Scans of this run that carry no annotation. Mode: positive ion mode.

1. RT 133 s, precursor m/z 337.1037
337.1046 100
217.0056 9
319.0873 9
235.0917 8
148.0571 7
225.0073 6
233.8775 6
261.0640 6
216.9689 5
312.0833 4

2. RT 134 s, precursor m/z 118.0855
118.0844 100
98.9664 13

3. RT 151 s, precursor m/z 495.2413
495.2376 100
437.2369 32
362.1043 13
109.0964 12
177.0555 12
259.0561 12
255.0969 11
261.0780 11
483.7109 11
377.1393 11

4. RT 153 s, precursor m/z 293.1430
293.1428 100
251.0831 13
145.0161 9
233.0663 8
207.0519 5
213.1030 5
139.0536 5
225.0776 5
232.0876 5
100.9890 4

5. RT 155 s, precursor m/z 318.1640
318.1641 100
316.1622 16
192.0363 10
260.0937 7
100.9833 7
232.9997 6
301.1056 6
90.9697 5
175.0224 5
228.1469 5

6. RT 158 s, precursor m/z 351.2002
89.0602 100
133.0849 67
177.1098 64
144.0763 58
167.0901 24
122.0668 23
90.0630 21
107.0623 19
210.1120 17
87.0420 16

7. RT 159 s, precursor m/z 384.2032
384.2037 100
89.0595 12
381.6996 8
133.0855 8
382.1946 5
144.0769 5
166.0890 3
188.1042 3
102.0663 2
177.1095 2

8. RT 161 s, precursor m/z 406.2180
406.2163 100
89.0593 20
133.0854 15
177.1109 8
166.0899 6
403.7104 5
124.0819 5
102.0678 4
144.0776 4
155.0990 4

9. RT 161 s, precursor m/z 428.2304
428.2302 100
425.7238 10
144.0783 10
89.0593 9
133.0867 8
425.2246 6
426.2252 5
188.1010 3
166.0903 3
177.1105 3

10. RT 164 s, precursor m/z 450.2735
89.0589 100
133.0856 54
124.0808 20
177.1083 18
155.0995 16
102.0680 14
315.1677 11
294.0591 10
181.0410 9
196.0872 9

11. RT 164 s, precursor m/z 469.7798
89.0606 100
133.0861 95
144.0760 85
177.1139 43
166.0845 32
87.0450 30
188.1061 27
233.0704 21
251.0834 20
80.0586 20

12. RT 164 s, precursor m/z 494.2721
494.2702 100
133.0889 18
89.0607 14
144.0762 9
166.0882 8
188.1056 7
491.2659 7
90.0625 5
251.0776 4
169.8555 4

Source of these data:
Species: Homo sapiens
Mass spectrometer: maXis
Clinical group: healthy
Method: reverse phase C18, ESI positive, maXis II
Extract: methanol-water (1:1)
Material: feces
Data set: twin study
